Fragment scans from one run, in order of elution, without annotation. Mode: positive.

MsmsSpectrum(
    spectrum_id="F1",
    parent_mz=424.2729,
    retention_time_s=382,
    mass_to_charge=[89.0627,102.0660,113.1308,124.0801,133.0849,145.0091,155.0984,163.0279,166.0896,171.0741,175.0910,177.1096,187.1236,199.1184,233.2189,250.1379,297.1001,298.1643,331.2133,371.2303,373.2263,376.1539,395.3300,401.7438,417.3723,421.7632,422.3633,424.2741],
    relInt=[31,15,26,16,54,19,15,21,18,29,19,53,15,16,14,15,19,15,15,16,17,18,28,18,18,29,23,1000]
)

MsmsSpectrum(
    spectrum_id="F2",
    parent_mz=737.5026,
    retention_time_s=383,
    mass_to_charge=[737.5026],
    relInt=[1000]
)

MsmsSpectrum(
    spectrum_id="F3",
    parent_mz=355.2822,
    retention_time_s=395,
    mass_to_charge=[309.3300,310.3321,353.3517,355.2812],
    relInt=[22,15,334,1000]
)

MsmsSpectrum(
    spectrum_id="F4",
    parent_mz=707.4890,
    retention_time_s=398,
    mass_to_charge=[707.3618,707.4921],
    relInt=[6,1000]
)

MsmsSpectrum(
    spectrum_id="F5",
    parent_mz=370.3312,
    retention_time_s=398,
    mass_to_charge=[86.0619,88.0766,89.0720,106.0850,107.0909,108.0087,113.0693,125.9904,130.0966,137.1303,161.0043,195.1266,215.0410,247.9209,279.1145,295.3186,309.2803,310.2743,328.2311,338.6873,342.9170,347.1709,347.9973,352.3537,368.3158,370.3332],
    relInt=[49,265,42,795,34,32,116,32,120,45,39,34,32,32,42,39,134,68,35,59,34,34,59,40,34,1000]
)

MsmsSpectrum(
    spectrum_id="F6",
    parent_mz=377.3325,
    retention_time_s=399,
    mass_to_charge=[85.0999,89.0586,117.0970,127.1431,133.0864,134.0871,151.1005,177.1099,187.0790,195.1210,196.1181,239.1065,255.0510,285.1680,311.1148,328.2068,331.0914,347.1707],
    relInt=[99,247,56,49,225,42,47,105,45,1000,150,42,45,50,58,41,64,47]
)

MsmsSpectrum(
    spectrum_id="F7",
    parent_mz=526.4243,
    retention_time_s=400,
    mass_to_charge=[89.0590,117.0892,127.1447,130.0943,133.0891,141.1626,178.1177,183.2162,221.1355,226.8480,282.2692,305.0011,310.3084,327.1989,328.2068,354.3510,379.3032,391.3005,407.2818,411.9970,421.3506,483.4308,493.2126,509.4050,510.4102,511.3813,524.2932,526.4315],
    relInt=[291,76,101,92,242,79,73,79,141,73,76,103,120,291,82,76,68,106,111,71,139,111,71,1000,188,82,84,992]
)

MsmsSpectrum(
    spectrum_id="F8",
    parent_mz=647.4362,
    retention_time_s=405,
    mass_to_charge=[184.0696,232.1373,247.1186,270.3130,271.3230,277.1428,317.7035,322.2444,340.2172,345.2229,367.2023,388.2794,391.2930,402.3029,427.2425,452.7125,459.3543,459.8055,466.2656,468.3230,490.2999,506.2467,639.4550,644.0095,644.8146,645.0134,645.4180,647.4307],
    relInt=[54,56,54,105,91,58,58,98,56,61,61,84,138,61,54,70,86,84,54,65,61,56,65,72,63,65,72,1000]
)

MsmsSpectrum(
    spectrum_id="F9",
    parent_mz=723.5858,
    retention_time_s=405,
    mass_to_charge=[353.3531,355.2820,356.2859,391.2909,392.2952,721.5071],
    relInt=[56,1000,191,128,43,81]
)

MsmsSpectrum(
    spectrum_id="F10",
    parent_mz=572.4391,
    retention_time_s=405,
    mass_to_charge=[83.0849,133.0814,167.1268,177.1157,213.1275,229.0506,241.0449,251.0703,282.1397,282.2769,296.1676,326.2441,338.2369,349.2003,371.2201,388.2856,388.7829,389.2861,397.2916,397.7906,407.2676,413.8082,425.2618,553.4363,554.4205,570.3571,570.4553,570.8734],
    relInt=[71,63,73,198,78,66,63,61,63,90,63,61,76,66,83,1000,456,93,66,112,93,68,76,232,112,402,178,156]
)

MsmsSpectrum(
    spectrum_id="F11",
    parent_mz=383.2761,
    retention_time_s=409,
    mass_to_charge=[113.0684,137.0166,144.1103,171.0419,190.0059,200.1537,227.9554,247.1464,275.1117,318.9991,381.3846,383.2773],
    relInt=[69,63,72,75,53,78,66,116,53,66,78,1000]
)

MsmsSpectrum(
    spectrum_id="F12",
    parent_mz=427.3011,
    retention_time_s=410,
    mass_to_charge=[101.0980,131.0789,137.1404,147.1132,165.1547,199.0813,210.1362,230.8385,310.3108,310.8519,313.2196,315.2411,327.9637,331.3719,346.1892,350.2548,362.9287,373.2787,375.2374,392.0841,408.3022,416.8211,425.2914,425.3614,427.3006],
    relInt=[63,86,47,52,65,54,36,43,171,50,45,74,54,36,36,45,52,45,36,45,56,61,50,56,1000]
)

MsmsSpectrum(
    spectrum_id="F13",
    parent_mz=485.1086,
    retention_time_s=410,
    mass_to_charge=[90.0624,141.1617,147.1103,161.0187,191.1781,211.1389,227.0545,240.1521,313.2767,319.1794,360.1246,390.6987,429.2769,429.3042,441.3288,441.9883,443.1877,454.0375,465.3787,466.3891,467.3535,468.2816,468.4461,482.3139,482.8163,483.3157,483.4121,485.1124],
    relInt=[118,94,91,94,87,114,138,91,150,91,87,126,87,83,83,110,110,118,276,106,83,118,83,1000,260,256,91,536]
)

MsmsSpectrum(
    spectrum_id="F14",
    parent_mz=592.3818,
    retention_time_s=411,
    mass_to_charge=[155.1099,234.0706,235.0014,248.1323,251.1203,265.1636,282.2802,287.0508,391.1970,391.8786,417.3456,453.2120,460.2096,463.3074,469.3052,501.0340,501.9034,502.2710,504.2059,511.0649,551.3751,553.3217,559.3721,573.1970,589.4277,589.8981,590.3937,592.3792],
    relInt=[66,69,56,56,56,69,66,53,45,59,109,56,77,59,64,56,59,88,51,48,48,59,59,59,221,48,120,1000]
)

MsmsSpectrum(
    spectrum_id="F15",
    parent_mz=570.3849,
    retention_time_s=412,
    mass_to_charge=[133.0986,141.0876,178.0410,195.9454,226.9663,281.9602,283.2594,298.1725,313.0884,335.4171,335.9938,369.2814,375.3712,393.2149,418.3369,432.6944,439.2603,461.2664,478.2540,483.2598,485.1406,515.3529,545.8541,553.4349,555.0645,567.8450,567.8921,568.5479],
    relInt=[478,608,543,674,456,456,543,1000,478,630,500,500,630,478,435,521,435,478,565,652,391,478,456,435,435,500,478,478]
)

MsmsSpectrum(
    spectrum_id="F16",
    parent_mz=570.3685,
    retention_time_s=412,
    mass_to_charge=[130.0941,137.0236,184.1415,265.2521,266.1375,298.1577,312.2234,323.2206,325.2514,333.1836,366.3128,395.2245,396.3526,403.3513,407.7326,467.3034,508.2823,516.0159,545.0319,549.3132,567.3560,568.3616,570.3691],
    relInt=[74,68,49,58,55,99,55,58,55,44,55,47,55,99,66,66,47,55,52,44,156,47,1000]
)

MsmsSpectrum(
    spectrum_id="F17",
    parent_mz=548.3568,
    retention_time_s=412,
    mass_to_charge=[130.0964,133.0869,135.0465,138.0534,159.1220,175.0952,183.1207,193.9733,223.1489,243.1530,271.3331,287.1504,287.1799,317.0548,325.0372,381.6663,393.3435,403.2693,449.1155,450.2913,456.9474,502.2429,537.5988,545.3538,545.3967,546.2198,546.3943,548.3528],
    relInt=[48,89,51,55,51,44,57,63,40,115,44,46,44,40,65,65,147,38,75,81,40,51,40,117,208,48,44,1000]
)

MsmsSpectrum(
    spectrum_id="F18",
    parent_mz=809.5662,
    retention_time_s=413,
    mass_to_charge=[81.0687,130.0183,131.0819,141.9693,184.0918,200.1565,201.0433,231.1348,261.0638,266.9810,278.0063,288.8383,355.2872,362.1311,395.3587,483.3107,526.3303,555.3163,603.5330,615.0626,645.0093,686.4608,729.1407,740.5438,750.6239,805.5262,805.9819,809.5665],
    relInt=[100,108,58,58,52,84,58,58,87,50,42,60,50,55,52,79,60,81,66,45,52,73,55,84,113,63,50,1000]
)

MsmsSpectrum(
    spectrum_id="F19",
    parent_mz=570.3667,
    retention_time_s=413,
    mass_to_charge=[125.0960,128.0788,187.0893,193.0156,246.9194,259.9389,261.1816,275.2134,282.2757,295.1212,318.0681,330.2368,347.1755,353.2639,362.2542,367.8919,419.2492,420.0680,461.2993,488.9426,503.2578,511.3346,512.3138,567.3240,567.3824,567.4871,567.8592,570.3666],
    relInt=[91,110,125,102,99,76,76,121,99,83,80,80,76,91,83,83,76,83,80,83,76,83,91,76,76,80,144,1000]
)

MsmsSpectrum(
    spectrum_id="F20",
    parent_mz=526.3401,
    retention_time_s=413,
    mass_to_charge=[89.0589,97.1014,146.0912,166.0899,177.1120,184.0757,199.1274,215.1010,227.1222,247.1393,254.1405,255.1398,277.0976,310.3152,315.2810,327.2109,347.1391,352.7632,367.2641,371.3680,372.3655,477.4883,501.3227,520.7234,523.3492,523.4949,524.3339,526.3394],
    relInt=[77,29,43,27,76,25,52,27,36,38,47,31,25,45,27,25,25,34,40,59,57,36,45,34,53,30,48,1000]
)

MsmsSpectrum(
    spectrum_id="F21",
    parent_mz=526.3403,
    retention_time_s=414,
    mass_to_charge=[85.0997,133.0862,134.0896,168.1120,173.0222,178.1204,179.1500,199.1243,203.1295,215.1036,272.1469,276.1577,340.6892,351.1705,353.2201,362.0490,366.1280,375.2618,405.0623,417.7350,465.3186,471.3602,489.2714,523.3326,523.4323,523.7959,524.3620,526.3395],
    relInt=[30,30,30,20,22,18,25,20,26,19,17,18,25,18,21,20,19,22,18,21,18,22,25,45,18,21,30,1000]
)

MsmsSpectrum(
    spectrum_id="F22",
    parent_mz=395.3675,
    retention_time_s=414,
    mass_to_charge=[93.0684,97.1010,109.0982,133.0850,133.1021,135.0062,145.0996,159.1157,159.1392,160.1210,161.1407,162.1275,165.0857,165.1638,173.1359,177.1658,185.1310,186.1443,195.1125,211.1510,227.1801,247.2381,268.0739,271.1216,293.0468,301.2920,310.3043,395.3705],
    relInt=[79,70,118,109,115,79,176,209,97,97,121,97,76,158,79,173,118,106,76,85,118,85,100,76,76,91,127,1000]
)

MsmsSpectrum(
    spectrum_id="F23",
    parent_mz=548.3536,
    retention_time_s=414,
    mass_to_charge=[98.0824,131.0703,133.0828,146.0857,148.0579,158.9696,199.1257,204.9155,208.1287,211.0744,222.1140,256.2707,300.2610,339.2333,460.3118,463.2571,488.8451,505.3204,510.3383,513.3353,515.8572,524.5659,540.3191,545.3399,545.3996,546.3438,546.3893,548.3553],
    relInt=[63,43,94,72,54,49,72,54,56,47,78,49,45,60,49,60,63,49,47,56,81,60,49,45,407,69,83,1000]
)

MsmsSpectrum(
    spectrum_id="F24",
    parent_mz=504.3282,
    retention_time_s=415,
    mass_to_charge=[89.0586,109.0978,120.0787,133.0859,155.0973,164.1021,177.1068,182.0380,186.1178,199.0405,199.1213,210.1113,242.1653,251.1563,255.1191,268.1771,308.7323,391.0550,395.2260,451.0630,467.1666,493.3349,499.9574,501.3227,501.3736,501.8225,502.3654,504.3256],
    relInt=[37,16,27,36,23,22,41,26,19,15,41,22,25,21,17,17,24,16,27,24,17,28,21,43,28,82,57,1000]
)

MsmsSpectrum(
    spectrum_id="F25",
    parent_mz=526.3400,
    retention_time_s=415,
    mass_to_charge=[89.0608,107.0842,113.1349,124.0813,133.0858,160.0406,177.1152,227.1458,232.1251,276.1538,283.1573,293.0542,339.1415,339.2901,350.2602,395.2956,414.2453,417.2420,481.2647,494.3058,497.9738,515.3644,515.8633,517.6141,523.3224,523.3756,523.8232,526.3405],
    relInt=[38,27,24,24,75,23,22,25,20,25,20,20,22,22,20,21,25,19,24,27,26,20,29,25,43,26,81,1000]
)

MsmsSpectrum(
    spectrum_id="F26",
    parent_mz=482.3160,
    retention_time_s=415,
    mass_to_charge=[80.0540,89.0598,102.0652,130.0902,131.0691,133.0834,135.0790,144.0741,153.0624,168.1061,177.1124,183.0544,221.1365,222.9394,238.1077,243.1003,273.0630,308.2244,383.2281,389.6561,397.3611,408.3521,421.2477,422.4446,425.1743,479.3452,479.8088,482.3172],
    relInt=[97,27,42,32,76,112,42,38,34,54,90,45,28,35,26,47,32,35,38,49,28,35,39,45,28,36,108,1000]
)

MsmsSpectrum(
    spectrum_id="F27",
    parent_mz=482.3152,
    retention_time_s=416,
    mass_to_charge=[85.0970,89.0604,99.0595,102.0638,123.0309,124.0807,133.0601,133.0857,139.1397,144.0784,146.0972,168.1034,177.1084,199.1346,202.1140,232.1288,265.1709,329.3022,373.2126,396.3495,421.3439,445.7424,468.7253,471.3158,479.3020,479.8285,480.3582,482.3141],
    relInt=[10,20,10,10,10,10,11,23,10,10,11,12,21,10,10,11,13,23,15,10,19,12,11,10,41,17,16,1000]
)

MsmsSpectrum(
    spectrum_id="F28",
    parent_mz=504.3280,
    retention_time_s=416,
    mass_to_charge=[89.0592,95.0844,133.0262,133.0840,168.1001,168.8580,242.1595,254.9271,305.1949,309.2307,311.1797,315.1765,341.1984,367.2787,404.2487,408.1928,411.1404,434.3698,438.0111,483.3161,486.2120,501.3048,501.3851,501.4671,501.8423,502.3545,502.3949,504.3275],
    relInt=[55,30,27,43,24,18,21,32,20,24,19,23,23,31,55,24,29,22,20,26,29,42,103,19,37,66,56,1000]
)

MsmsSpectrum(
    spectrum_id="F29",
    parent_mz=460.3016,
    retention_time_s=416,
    mass_to_charge=[87.0420,89.0575,91.0520,102.0671,124.0791,133.0877,137.1351,146.0927,153.0909,155.0995,179.1051,205.1206,213.0771,221.1398,254.0624,265.0714,276.1444,277.2003,281.0849,362.2228,415.3592,439.3477,444.3483,446.2234,457.2887,457.7796,458.3455,460.3021],
    relInt=[54,82,32,56,42,168,30,33,45,72,30,34,33,96,38,35,35,39,32,48,50,33,33,32,103,35,49,1000]
)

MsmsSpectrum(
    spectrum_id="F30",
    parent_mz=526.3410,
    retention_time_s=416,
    mass_to_charge=[87.0433,89.0606,107.0673,147.1169,177.1156,221.1411,223.0974,232.1267,251.0829,254.1389,255.1400,267.0915,275.1576,283.0138,291.2027,342.2927,408.3003,426.2642,466.3658,482.2084,499.9238,506.3436,508.3071,508.3595,511.1536,523.8066,523.8434,526.3396],
    relInt=[41,32,45,48,46,46,48,80,71,66,52,43,45,55,48,46,41,41,34,38,61,36,39,34,50,45,64,1000]
)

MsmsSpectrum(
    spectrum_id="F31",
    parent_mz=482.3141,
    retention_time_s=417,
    mass_to_charge=[89.0547,95.0910,102.0721,110.1047,133.0859,166.0822,175.0978,177.1125,188.1038,232.1336,243.0757,278.1151,297.1234,351.2008,357.0566,363.2258,386.2944,397.3593,414.1755,421.3323,425.2856,450.8712,466.3658,479.2978,479.8098,479.8414,480.3020,482.3133],
    relInt=[22,21,18,14,28,13,16,16,21,16,13,16,15,15,13,12,14,12,14,13,19,20,15,33,22,27,30,1000]
)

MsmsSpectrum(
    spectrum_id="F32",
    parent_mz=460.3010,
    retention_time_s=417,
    mass_to_charge=[80.0554,81.0710,102.0684,113.1285,117.0945,133.0869,143.0661,144.0720,155.0955,177.1106,178.1171,188.1031,198.1850,210.1184,223.1537,251.0791,341.3497,342.2186,383.3361,395.2769,421.2491,435.3607,443.3429,457.7893,458.2776,458.3527,458.7725,460.3004],
    relInt=[12,7,12,13,6,29,7,13,8,23,17,7,7,18,7,9,10,10,7,8,7,6,7,27,9,20,10,1000]
)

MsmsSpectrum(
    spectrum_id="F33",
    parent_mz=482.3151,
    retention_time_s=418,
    mass_to_charge=[89.0604,124.0788,133.0876,144.0743,146.0979,153.0602,155.0751,177.1109,178.1160,205.1154,221.1350,227.0981,232.1329,323.2632,343.0372,345.1794,351.7039,365.2836,382.3075,425.2967,437.2299,457.7853,461.3667,479.2697,479.3034,480.2120,480.3719,482.3131],
    relInt=[18,23,56,27,18,20,16,36,19,22,18,16,31,16,28,32,22,20,32,15,17,32,18,18,73,16,21,1000]
)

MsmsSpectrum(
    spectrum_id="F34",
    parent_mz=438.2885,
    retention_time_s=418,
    mass_to_charge=[81.0677,89.0562,95.0796,102.0668,113.1361,133.0866,146.1068,163.0800,164.1083,177.1083,183.0346,199.1213,206.8197,221.1439,257.2061,318.1934,332.2061,374.2007,375.2268,407.3022,413.2650,424.1592,435.2719,435.3513,435.7349,435.7717,436.3526,438.2877],
    relInt=[10,19,12,16,21,16,13,11,10,26,12,13,10,11,10,11,10,10,10,17,11,10,10,17,11,15,11,1000]
)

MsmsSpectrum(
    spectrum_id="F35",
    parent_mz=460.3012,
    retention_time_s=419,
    mass_to_charge=[83.0861,88.0366,89.0442,89.0555,102.0657,107.0471,117.1006,124.0759,133.0835,139.1446,148.1176,149.1389,178.1094,187.1166,188.1034,221.1342,232.1289,243.0501,243.1622,308.2251,309.1759,330.2227,351.6915,442.2696,457.2982,457.3407,457.7780,460.3015],
    relInt=[29,21,29,36,29,20,37,29,39,20,19,25,19,29,29,19,22,31,40,20,23,25,41,21,50,46,29,1000]
)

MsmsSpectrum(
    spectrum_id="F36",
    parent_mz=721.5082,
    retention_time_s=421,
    mass_to_charge=[721.5078],
    relInt=[1000]
)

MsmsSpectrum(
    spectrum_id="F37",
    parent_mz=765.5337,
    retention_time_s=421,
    mass_to_charge=[762.5923,765.5344],
    relInt=[5,1000]
)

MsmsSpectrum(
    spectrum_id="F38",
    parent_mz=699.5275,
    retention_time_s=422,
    mass_to_charge=[89.0599,97.0996,99.1219,113.1121,117.0887,131.0695,133.0827,154.8873,161.1144,177.1123,221.1414,222.1496,227.1266,237.1339,266.1645,310.1877,329.3009,353.2073,354.2146,365.2639,373.3361,415.2456,503.3021,523.4146,599.3789,644.0171,697.3856,699.5290],
    relInt=[262,54,54,69,73,58,333,60,95,208,118,65,60,64,75,80,103,71,73,54,62,58,183,77,54,86,67,1000]
)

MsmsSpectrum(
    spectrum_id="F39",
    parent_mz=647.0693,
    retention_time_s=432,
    mass_to_charge=[89.0588,127.1472,144.0776,146.0925,165.0930,199.1221,214.9774,221.1444,276.1439,283.0773,322.2344,384.4056,424.2427,430.2553,443.2904,493.3180,499.3074,501.2966,551.3909,581.9718,626.8195,639.4936,639.7379,643.9969,644.7177,645.0809,645.4195,647.0749],
    relInt=[169,59,108,81,59,78,86,86,86,70,62,78,78,94,67,70,62,97,78,62,86,102,78,124,129,148,81,1000]
)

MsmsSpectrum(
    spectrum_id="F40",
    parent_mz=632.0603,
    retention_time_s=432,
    mass_to_charge=[89.0578,133.0854,166.0915,177.1132,178.1097,189.0378,232.1339,234.0747,248.0086,279.8114,304.1741,311.2972,322.2383,371.2005,418.3503,496.2758,581.8812,597.3288,605.8940,610.7262,624.6902,625.3929,628.4046,628.9484,629.4794,630.0602,630.4151,632.0588],
    relInt=[68,49,178,86,61,51,76,55,51,80,55,72,57,59,53,55,51,66,57,66,61,82,107,62,74,78,62,1000]
)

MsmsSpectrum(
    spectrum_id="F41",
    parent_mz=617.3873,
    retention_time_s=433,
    mass_to_charge=[133.0839,210.9190,212.9139,245.9338,246.9139,247.9316,254.9276,267.9427,269.9346,274.9316,285.9486,287.9494,289.9399,290.0067,290.9323,311.9483,331.9545,349.9676,391.9702,393.9660,395.9636,413.9773,455.9868,475.9926,477.9889,540.0067,558.0148,617.3817],
    relInt=[215,137,149,239,179,212,164,221,205,165,185,159,268,136,165,156,205,217,168,372,133,156,129,229,376,673,263,1000]
)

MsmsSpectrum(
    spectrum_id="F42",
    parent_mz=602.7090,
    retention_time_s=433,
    mass_to_charge=[103.0322,133.0842,144.0773,155.0897,166.0878,177.1164,201.0095,209.1224,210.1134,221.1385,246.0949,255.2274,320.2574,333.1737,333.2042,356.2630,373.2399,394.2061,553.4698,556.4262,595.3766,595.7302,599.4471,600.4197,600.6583,600.7031,601.0570,602.7073],
    relInt=[47,100,90,39,170,115,35,35,100,69,62,44,45,38,38,45,45,50,56,36,95,74,38,48,39,157,65,1000]
)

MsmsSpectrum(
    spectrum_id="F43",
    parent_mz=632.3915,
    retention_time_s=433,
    mass_to_charge=[133.0919,210.1155,214.9730,234.0435,254.1420,258.1459,269.2758,276.1499,287.1492,323.8418,326.2776,327.2110,351.2186,367.0769,445.9662,449.3304,558.3412,565.0129,595.6746,615.6553,624.7199,628.5049,629.4110,629.5095,629.5482,630.3865,630.7416,632.3945],
    relInt=[80,74,71,68,131,113,77,74,68,68,86,68,92,68,77,77,74,83,71,83,148,95,225,98,83,133,119,1000]
)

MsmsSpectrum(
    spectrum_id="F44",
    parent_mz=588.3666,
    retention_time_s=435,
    mass_to_charge=[87.0405,89.0586,102.0672,133.0867,144.0768,168.1095,188.1050,210.1205,221.1434,232.1315,254.1456,388.7864,421.2293,471.3331,482.9621,485.2170,505.9454,558.0045,569.3409,580.6976,581.0382,582.0240,585.3395,585.3898,586.0502,586.3799,586.7118,588.3667],
    relInt=[23,71,23,37,34,31,48,45,35,29,61,29,25,29,23,30,44,32,26,43,23,27,32,30,47,79,53,1000]
)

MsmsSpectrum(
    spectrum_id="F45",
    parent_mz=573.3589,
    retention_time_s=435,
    mass_to_charge=[89.0595,117.0876,124.0791,127.1440,133.0887,144.0756,149.0374,166.0910,180.1036,191.0499,196.0842,199.1245,232.1316,254.1498,279.8438,283.2076,284.2419,337.2270,357.3404,366.2722,388.2937,464.5076,538.6061,552.3129,560.6544,566.0327,571.7084,573.3574],
    relInt=[59,30,40,29,67,53,37,28,28,35,36,31,32,73,51,32,33,37,30,38,38,32,29,39,31,82,69,1000]
)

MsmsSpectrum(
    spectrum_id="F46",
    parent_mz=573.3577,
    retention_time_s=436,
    mass_to_charge=[89.0610,127.0460,133.0856,166.0923,177.1143,188.1072,189.1075,207.0571,210.1168,221.1346,227.1279,232.1296,236.1293,248.1097,251.1724,298.1793,301.8498,325.2201,367.9253,383.9154,388.2785,419.2300,463.4919,491.2786,571.3464,571.4395,571.6901,573.3574],
    relInt=[36,22,119,44,63,45,25,21,26,45,23,35,29,21,22,48,26,35,21,20,24,21,31,27,26,31,27,1000]
)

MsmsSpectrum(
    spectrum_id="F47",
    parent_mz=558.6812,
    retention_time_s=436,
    mass_to_charge=[97.0998,102.0685,124.0786,133.0846,141.1688,144.0759,166.0892,177.1138,188.1040,210.1160,232.1263,275.1454,279.8463,300.9872,309.1821,321.1257,347.1415,367.8727,539.6406,540.2776,555.4003,556.4017,556.6765,557.0036,558.6798],
    relInt=[50,39,46,95,38,34,102,66,32,73,34,33,31,35,57,50,36,50,33,63,32,57,40,61,1000]
)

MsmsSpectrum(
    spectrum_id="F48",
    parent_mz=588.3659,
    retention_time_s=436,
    mass_to_charge=[89.0420,89.0593,107.0700,131.0874,144.0744,155.1026,168.1147,210.1179,221.1403,245.9415,257.1339,277.0934,288.9456,300.2573,300.8311,308.1810,310.8760,315.0496,333.1864,350.1939,353.6800,399.2563,558.0299,580.6990,583.5818,586.0363,586.7098,588.3653],
    relInt=[32,103,37,53,39,46,47,69,55,70,39,37,30,38,39,38,42,37,51,30,36,32,57,47,44,90,65,1000]
)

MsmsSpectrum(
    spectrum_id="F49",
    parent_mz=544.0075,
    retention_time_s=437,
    mass_to_charge=[89.0385,89.0548,124.0802,133.0845,144.0862,166.0943,177.1140,188.1075,191.0912,207.0504,210.1193,214.1258,221.1354,232.1367,233.1282,271.1411,291.1663,333.1804,339.8987,344.7634,457.3108,525.3569,528.7109,538.2860,539.5435,541.3643,542.3288,544.0057],
    relInt=[46,58,28,84,55,42,65,43,42,30,32,65,42,56,42,36,28,65,31,51,30,30,38,68,28,33,78,1000]
)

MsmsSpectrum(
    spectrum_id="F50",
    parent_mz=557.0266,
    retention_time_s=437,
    mass_to_charge=[81.0561,89.0602,99.0800,99.1183,122.0640,133.0803,144.0784,146.0906,166.0925,221.1292,225.2645,232.1337,236.1256,243.1526,265.1460,279.2018,300.2313,303.1857,309.1681,339.8945,397.2511,441.3384,480.7709,482.3413,494.7317,551.3470,554.3732,555.4031],
    relInt=[378,1000,329,390,342,988,915,366,634,329,342,451,366,439,427,500,342,342,366,366,427,378,378,378,378,792,390,634]
)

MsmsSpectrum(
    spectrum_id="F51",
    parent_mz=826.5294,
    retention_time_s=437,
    mass_to_charge=[112.1208,166.0879,173.0782,199.0917,221.1334,227.0873,254.1470,283.2627,287.1560,322.2247,337.2679,362.7295,399.2570,459.1930,497.2294,579.0014,631.8405,699.3482,751.1418,763.5053,766.5770,804.9919,823.0892,823.4589,823.5822,824.0646,824.5681,826.5281],
    relInt=[31,69,33,33,33,40,31,42,39,46,34,35,37,42,30,40,31,30,34,48,39,30,30,48,84,88,138,1000]
)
